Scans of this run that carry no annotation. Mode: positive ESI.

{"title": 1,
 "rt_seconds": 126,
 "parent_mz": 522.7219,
 "peakList": [[84.030,10],[84.066,38],[86.081,98],[87.085,8],[102.040,12],[128.065,9],[129.085,34],[130.031,7],[131.101,25],[148.043,29],[157.082,11],[185.074,17],[208.078,10],[213.105,7],[217.062,8],[222.102,9],[225.103,10],[235.073,16],[239.127,14],[240.115,17],[242.129,21],[314.108,13],[332.118,100],[333.124,11],[343.172,7],[356.161,15],[356.660,11],[391.691,9],[405.687,8],[429.197,8],[449.206,9],[472.205,18],[473.195,7],[513.721,14],[514.219,8],[522.721,20]]}

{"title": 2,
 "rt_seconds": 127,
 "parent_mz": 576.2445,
 "peakList": [[84.028,5],[101.054,4],[110.053,29],[120.030,17],[148.023,10],[155.073,21],[166.040,4],[181.075,5],[185.071,7],[207.099,6],[213.099,7],[217.094,31],[229.130,26],[235.093,16],[245.102,7],[249.071,8],[259.109,6],[266.096,29],[267.101,4],[312.160,4],[314.139,100],[315.142,17],[331.127,5],[332.092,8],[350.103,25],[363.141,13],[376.153,17],[405.681,6],[419.677,26],[420.179,11],[428.171,6],[468.200,14],[468.700,8],[500.187,5],[573.256,7],[576.244,53]]}

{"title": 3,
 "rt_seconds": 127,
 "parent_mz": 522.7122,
 "peakList": [[84.028,14],[84.064,25],[86.080,100],[102.038,11],[129.083,38],[131.099,21],[136.055,7],[148.041,23],[167.066,7],[185.071,14],[187.086,9],[201.100,10],[217.055,7],[222.098,13],[235.069,27],[239.123,19],[240.109,12],[242.126,17],[244.102,7],[266.122,11],[314.109,11],[332.112,67],[333.117,26],[343.162,11],[356.153,19],[357.156,9],[391.687,8],[402.480,7],[405.683,12],[431.162,8],[449.184,9],[472.193,20],[505.693,7],[513.701,9],[521.188,9],[522.714,22]]}

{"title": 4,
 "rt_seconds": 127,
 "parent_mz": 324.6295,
 "peakList": [[84.031,11],[84.064,83],[86.079,20],[116.052,100],[117.040,13],[120.061,33],[127.069,31],[129.047,13],[129.084,65],[130.046,42],[138.037,47],[139.067,17],[146.037,20],[155.061,20],[159.071,47],[165.084,16],[170.039,24],[183.127,78],[184.091,14],[185.143,32],[188.047,79],[189.053,12],[195.092,14],[205.073,12],[208.119,12],[211.119,62],[212.119,23],[213.138,16],[226.132,12],[229.124,18],[257.119,23],[275.113,12],[276.109,35],[284.134,11],[293.136,51],[302.119,80]]}

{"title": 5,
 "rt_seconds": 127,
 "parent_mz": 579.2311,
 "peakList": [[101.054,5],[110.054,34],[120.029,24],[148.024,13],[155.072,24],[181.076,6],[185.069,8],[207.100,8],[217.094,35],[229.129,41],[230.133,5],[235.093,18],[249.071,9],[259.108,5],[266.097,26],[312.159,7],[314.139,100],[315.139,19],[332.093,14],[350.102,33],[351.105,5],[363.141,14],[376.153,25],[377.155,5],[405.681,8],[419.678,29],[420.180,16],[468.200,14],[468.702,9],[500.188,8],[514.236,7],[573.258,10],[576.243,49],[576.747,29],[577.245,14],[579.228,5]]}

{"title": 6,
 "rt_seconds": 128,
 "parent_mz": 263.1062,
 "peakList": [[103.034,5],[116.051,87],[120.060,100],[121.064,11],[263.106,31]]}

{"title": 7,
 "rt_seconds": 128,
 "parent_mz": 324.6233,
 "peakList": [[84.063,61],[86.079,39],[111.072,10],[116.051,50],[120.060,49],[127.062,10],[129.081,53],[130.045,29],[130.062,23],[131.047,11],[132.060,12],[138.033,55],[139.063,17],[144.054,10],[146.037,30],[155.058,23],[159.068,54],[160.075,11],[165.085,11],[183.124,55],[185.140,34],[188.046,35],[202.027,15],[205.071,18],[211.116,36],[212.114,17],[213.132,23],[226.126,12],[229.127,13],[244.135,27],[257.114,33],[271.109,24],[276.102,32],[282.122,12],[293.129,45],[302.113,100]]}

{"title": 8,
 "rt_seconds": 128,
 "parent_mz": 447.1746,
 "peakList": [[84.026,4],[86.078,30],[104.033,29],[106.029,3],[110.051,16],[129.081,4],[136.053,7],[155.068,8],[181.073,10],[183.124,21],[201.079,22],[211.116,15],[217.089,8],[219.104,8],[229.070,35],[230.073,3],[235.099,3],[247.082,3],[249.070,3],[259.100,3],[266.094,4],[316.148,63],[317.152,10],[342.144,43],[343.152,6],[344.143,3],[363.131,9],[378.819,7],[379.156,4],[405.674,7],[406.173,3],[419.673,24],[420.170,14],[420.676,3],[429.168,3],[447.174,100]]}

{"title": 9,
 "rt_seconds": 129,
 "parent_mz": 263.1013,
 "peakList": [[103.033,5],[116.048,80],[117.052,3],[120.058,100],[121.060,7],[263.101,28]]}

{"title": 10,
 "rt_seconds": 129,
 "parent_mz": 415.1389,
 "peakList": [[84.025,4],[84.061,13],[86.077,5],[91.033,6],[110.049,46],[120.057,6],[129.078,13],[130.063,7],[136.051,45],[137.056,5],[147.087,14],[155.065,4],[168.085,4],[181.068,32],[217.102,4],[226.095,7],[226.123,6],[227.080,15],[229.067,7],[239.070,7],[240.091,11],[244.130,33],[245.104,4],[245.131,4],[266.124,7],[274.116,4],[298.124,4],[312.108,6],[338.800,100],[339.133,38],[372.139,4],[377.139,5],[386.131,4],[391.180,7],[395.148,6],[407.144,5]]}

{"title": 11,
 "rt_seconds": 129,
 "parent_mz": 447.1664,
 "peakList": [[84.025,9],[86.077,46],[104.031,21],[110.050,18],[120.059,8],[129.079,6],[155.066,6],[170.034,5],[181.069,11],[183.120,32],[184.126,4],[201.078,23],[211.112,19],[219.104,16],[229.065,38],[230.070,8],[244.129,5],[247.072,8],[253.085,5],[259.101,5],[266.083,5],[280.111,6],[314.128,4],[316.143,76],[317.138,7],[342.137,39],[363.127,8],[366.153,8],[378.812,11],[396.164,8],[405.663,5],[419.665,31],[420.163,19],[429.156,5],[432.176,7],[447.165,100]]}

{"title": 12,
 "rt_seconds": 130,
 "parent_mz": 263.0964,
 "peakList": [[103.031,4],[116.046,78],[120.056,100],[121.060,11],[263.097,24]]}

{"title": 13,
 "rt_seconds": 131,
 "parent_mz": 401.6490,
 "peakList": [[84.020,4],[84.056,38],[101.081,5],[115.057,3],[129.072,17],[130.019,11],[136.044,20],[147.043,34],[155.084,6],[181.094,8],[183.073,3],[183.110,6],[197.087,3],[200.097,5],[227.056,14],[233.082,8],[244.080,100],[245.082,11],[247.095,3],[261.071,9],[271.158,4],[281.142,8],[299.149,23],[300.152,4],[396.185,13]]}

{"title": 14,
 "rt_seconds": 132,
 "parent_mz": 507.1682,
 "peakList": [[83.035,3],[84.057,12],[110.043,55],[111.045,3],[120.050,3],[129.071,11],[130.056,3],[138.034,2],[147.080,5],[155.058,3],[181.058,2],[182.073,2],[195.074,2],[217.090,4],[226.109,4],[231.075,2],[233.047,2],[240.085,2],[244.082,2],[244.117,29],[245.124,5],[248.100,4],[266.110,8],[298.097,2],[312.092,2],[377.118,4],[378.122,2],[391.153,2],[395.124,4],[420.132,5],[434.133,3],[439.155,2],[498.664,2],[507.168,100]]}

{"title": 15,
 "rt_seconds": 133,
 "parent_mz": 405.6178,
 "peakList": [[84.016,5],[84.053,9],[86.070,4],[91.025,10],[119.016,11],[120.046,10],[129.067,18],[130.014,6],[136.039,100],[137.041,8],[147.005,10],[147.037,15],[181.052,15],[227.049,4],[239.093,6],[240.078,5],[244.071,36],[245.072,7],[292.061,5],[391.107,7],[397.108,3]]}

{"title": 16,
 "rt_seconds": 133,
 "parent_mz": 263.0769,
 "peakList": [[103.023,4],[116.038,80],[120.047,100],[121.047,6],[263.076,30]]}

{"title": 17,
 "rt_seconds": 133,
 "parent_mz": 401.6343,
 "peakList": [[84.016,10],[84.053,29],[86.068,15],[91.026,12],[110.039,5],[116.038,3],[119.015,11],[120.047,14],[129.067,27],[130.013,11],[136.038,100],[137.041,4],[147.004,14],[147.037,20],[181.051,9],[197.082,3],[219.083,4],[227.049,11],[233.071,3],[239.092,4],[244.071,54],[245.072,5],[281.133,3],[292.059,5],[299.138,10],[391.106,4],[396.173,5],[397.103,4]]}

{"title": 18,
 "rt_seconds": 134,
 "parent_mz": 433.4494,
 "peakList": [[84.017,15],[84.052,13],[86.069,36],[101.040,16],[110.039,69],[120.046,8],[129.031,7],[129.067,7],[136.040,12],[155.050,11],[157.094,7],[165.034,16],[173.084,8],[176.038,11],[183.100,10],[187.060,7],[193.060,18],[204.023,9],[207.069,10],[217.066,44],[218.073,7],[221.049,26],[266.058,19],[285.036,18],[292.073,8],[294.044,7],[296.090,19],[314.097,22],[319.755,8],[320.090,9],[349.084,10],[356.088,9],[374.083,13],[388.080,100],[389.082,17],[413.068,12]]}

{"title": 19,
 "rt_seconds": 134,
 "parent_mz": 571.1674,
 "peakList": [[86.067,5],[110.037,7],[120.044,6],[133.022,4],[155.050,6],[197.076,3],[213.032,6],[215.084,25],[217.061,7],[230.054,100],[231.057,12],[235.061,5],[243.072,14],[245.064,5],[266.057,4],[314.091,6],[329.100,6],[331.079,5],[342.116,5],[428.110,4],[571.168,5]]}

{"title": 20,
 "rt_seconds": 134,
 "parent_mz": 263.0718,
 "peakList": [[110.036,6],[116.035,80],[117.038,5],[120.045,100],[121.048,6],[263.071,36]]}

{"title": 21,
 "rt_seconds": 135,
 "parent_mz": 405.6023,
 "peakList": [[84.049,6],[86.066,5],[91.022,5],[96.996,3],[98.950,6],[119.011,5],[120.043,6],[129.061,7],[136.021,100],[137.022,7],[147.032,4],[181.045,5],[212.956,7],[244.062,12],[391.091,3],[404.024,11]]}

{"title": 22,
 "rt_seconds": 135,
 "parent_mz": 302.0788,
 "peakList": [[84.014,98],[84.051,15],[85.017,5],[86.065,25],[91.024,7],[98.027,11],[101.035,10],[102.021,12],[110.035,11],[112.039,4],[115.049,17],[120.042,12],[122.034,5],[127.082,5],[129.061,10],[130.010,70],[130.050,5],[136.034,81],[137.036,18],[139.042,4],[147.032,33],[156.031,6],[169.085,41],[170.085,5],[183.058,5],[197.072,100],[198.074,21],[207.030,4],[215.068,23],[227.041,42],[233.062,29],[234.065,6],[244.062,93],[245.060,20],[261.053,30],[262.051,6]]}

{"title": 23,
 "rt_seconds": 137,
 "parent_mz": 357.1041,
 "peakList": [[84.011,67],[84.047,46],[86.062,100],[87.065,8],[101.032,9],[101.069,6],[102.016,27],[110.032,5],[115.044,23],[120.038,7],[129.020,5],[129.057,84],[130.004,27],[130.062,7],[148.011,76],[149.015,4],[181.076,12],[183.090,14],[189.060,5],[197.063,6],[198.060,14],[200.112,6],[210.095,7],[212.074,4],[213.079,21],[226.047,81],[227.072,17],[228.097,14],[244.085,5],[261.063,18],[294.092,5],[322.079,8],[325.122,6],[339.097,31],[340.098,4],[342.146,14]]}

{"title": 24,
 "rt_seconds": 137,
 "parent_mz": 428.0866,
 "peakList": [[84.010,21],[86.062,25],[101.033,19],[104.014,11],[110.031,58],[148.037,11],[155.041,19],[166.006,23],[181.038,6],[183.090,11],[191.020,6],[196.028,9],[199.044,6],[203.038,6],[207.061,8],[208.042,7],[211.079,7],[217.050,41],[221.033,6],[235.045,14],[241.035,11],[252.001,13],[252.091,6],[266.042,16],[269.023,46],[270.024,8],[294.030,6],[296.069,18],[300.053,7],[302.052,15],[314.073,18],[363.065,14],[366.062,11],[380.056,100],[381.055,10],[397.043,23]]}

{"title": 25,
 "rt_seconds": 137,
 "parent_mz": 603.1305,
 "peakList": [[120.037,2],[129.058,2],[130.006,4],[136.029,11],[147.026,14],[169.077,9],[197.065,7],[217.048,4],[227.032,3],[233.055,4],[244.053,60],[245.056,5],[261.041,3],[314.074,7],[360.085,4],[407.068,12],[504.094,5],[600.158,2],[603.131,100]]}

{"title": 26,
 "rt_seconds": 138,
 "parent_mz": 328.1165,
 "peakList": [[169.075,10],[197.061,14],[229.078,100],[230.081,11],[328.116,25]]}

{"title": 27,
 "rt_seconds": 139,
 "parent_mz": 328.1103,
 "peakList": [[84.044,3],[86.059,8],[120.033,3],[129.051,3],[139.071,7],[167.057,6],[169.071,11],[195.043,15],[197.058,17],[215.061,4],[229.073,100],[230.077,12],[328.110,23]]}

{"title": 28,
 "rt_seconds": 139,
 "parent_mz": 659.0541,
 "peakList": [[86.058,8],[125.023,9],[130.014,8],[132.028,6],[136.024,9],[147.021,10],[159.033,33],[160.035,4],[169.014,13],[169.997,11],[184.042,6],[195.007,5],[201.051,10],[203.029,19],[212.029,6],[229.038,24],[244.041,5],[256.054,7],[262.010,5],[266.035,4],[284.989,4],[294.022,22],[300.052,5],[314.064,9],[339.027,5],[398.044,17],[399.034,6],[431.009,6],[448.030,12],[496.014,4],[513.034,16],[514.032,4],[545.050,14],[641.048,9],[642.036,9],[659.052,100]]}

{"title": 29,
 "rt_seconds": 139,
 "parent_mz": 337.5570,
 "peakList": [[84.006,7],[129.998,16],[136.021,10],[143.061,70],[144.064,5],[147.018,19],[171.047,16],[227.019,11],[233.042,19],[244.039,100],[245.041,13],[261.028,15],[268.068,4]]}

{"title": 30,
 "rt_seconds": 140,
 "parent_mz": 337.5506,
 "peakList": [[84.005,9],[115.037,3],[120.030,4],[129.995,18],[136.019,14],[143.059,75],[144.061,5],[147.016,20],[171.044,17],[227.014,12],[233.038,20],[234.042,3],[244.035,100],[245.037,11],[261.023,14],[268.063,4]]}

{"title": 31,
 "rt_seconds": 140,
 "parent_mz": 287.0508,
 "peakList": [[112.038,15],[113.022,4],[116.020,100],[117.023,8],[120.029,15],[127.033,13],[142.039,33],[155.018,6],[156.031,4],[157.044,4],[169.040,14],[186.061,19],[197.026,6],[214.046,66],[215.048,7],[217.048,4]]}

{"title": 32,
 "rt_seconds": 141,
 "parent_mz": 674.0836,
 "peakList": [[129.992,5],[136.016,4],[143.056,6],[147.013,18],[171.040,3],[227.009,5],[233.034,15],[244.030,100],[245.033,12],[261.018,8],[268.057,5],[431.058,5],[504.045,69],[505.048,19],[674.083,22]]}

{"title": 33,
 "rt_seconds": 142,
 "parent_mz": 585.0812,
 "peakList": [[86.053,12],[131.058,6],[183.034,3],[199.021,10],[227.005,11],[229.021,6],[242.047,14],[344.038,100],[345.040,17],[585.082,7]]}

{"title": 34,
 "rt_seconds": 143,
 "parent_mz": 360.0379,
 "peakList": [[86.051,4],[104.001,22],[116.013,4],[120.023,5],[181.015,5],[201.015,10],[217.036,5],[228.999,12],[229.053,100],[230.056,13],[245.020,4],[360.038,38]]}

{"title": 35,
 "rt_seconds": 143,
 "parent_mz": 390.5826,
 "peakList": [[83.999,5],[84.036,41],[85.039,3],[86.051,14],[101.056,5],[104.002,3],[110.016,4],[115.031,4],[120.021,4],[129.040,20],[129.988,10],[136.012,3],[138.063,4],[147.008,27],[169.057,5],[181.051,7],[183.066,18],[197.039,5],[197.077,5],[200.085,4],[210.065,4],[211.050,8],[227.002,13],[244.021,100],[244.056,3],[245.023,10],[310.077,4],[323.104,4],[341.107,11]]}

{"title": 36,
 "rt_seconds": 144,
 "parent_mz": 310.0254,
 "peakList": [[83.999,5],[84.034,19],[86.049,4],[101.055,4],[103.999,88],[105.001,5],[105.993,4],[116.012,11],[120.020,21],[129.038,11],[129.987,4],[130.021,12],[147.041,16],[199.022,3],[217.032,16],[226.052,8],[244.053,100],[245.037,15],[251.004,4],[278.990,4],[286.036,9],[300.035,4]]}

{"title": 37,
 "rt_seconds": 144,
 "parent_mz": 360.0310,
 "peakList": [[86.049,7],[103.999,18],[116.012,5],[120.020,6],[129.038,3],[181.010,3],[200.045,4],[201.011,12],[217.032,9],[228.994,10],[229.048,100],[230.050,10],[245.014,6],[263.018,4],[360.031,37]]}

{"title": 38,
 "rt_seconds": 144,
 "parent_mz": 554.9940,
 "peakList": [[86.049,4],[120.020,17],[129.985,3],[136.008,18],[147.004,7],[183.063,5],[211.045,5],[244.016,43],[245.000,100],[246.003,11],[283.015,8],[310.997,3],[343.040,4],[407.991,3],[553.084,28]]}

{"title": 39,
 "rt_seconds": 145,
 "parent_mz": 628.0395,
 "peakList": [[127.022,6],[141.031,3],[155.005,12],[186.034,8],[186.982,4],[197.033,4],[243.019,4],[283.991,11],[415.026,100],[416.028,18],[628.040,9]]}

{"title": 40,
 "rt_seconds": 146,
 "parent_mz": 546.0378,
 "peakList": [[86.048,7],[116.010,15],[127.022,4],[128.041,4],[132.035,3],[136.007,25],[143.046,12],[155.005,4],[171.029,7],[183.060,4],[195.017,5],[208.991,3],[211.043,3],[215.036,25],[233.017,43],[234.021,5],[261.000,78],[262.003,11],[268.039,13],[272.031,6],[279.002,10],[286.041,13],[300.051,4],[376.011,100],[377.014,19],[378.015,3],[385.064,6],[403.046,3],[427.056,7],[431.028,7],[463.041,5],[493.036,3],[511.038,6],[546.039,5]]}

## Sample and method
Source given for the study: Homo sapiens
MS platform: maXis
Preparation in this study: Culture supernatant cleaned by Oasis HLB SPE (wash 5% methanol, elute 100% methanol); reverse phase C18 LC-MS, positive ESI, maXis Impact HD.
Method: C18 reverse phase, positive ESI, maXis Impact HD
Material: culture supernatant
Strain: Bacillus smithii 7 3 47FAA
Extract: SPE, 100% methanol elution
Medium: tryptic soy broth
Setting: aerobic
Dataset: HMP cultures full set
Tags: bacteria, cultures, gut
Accession: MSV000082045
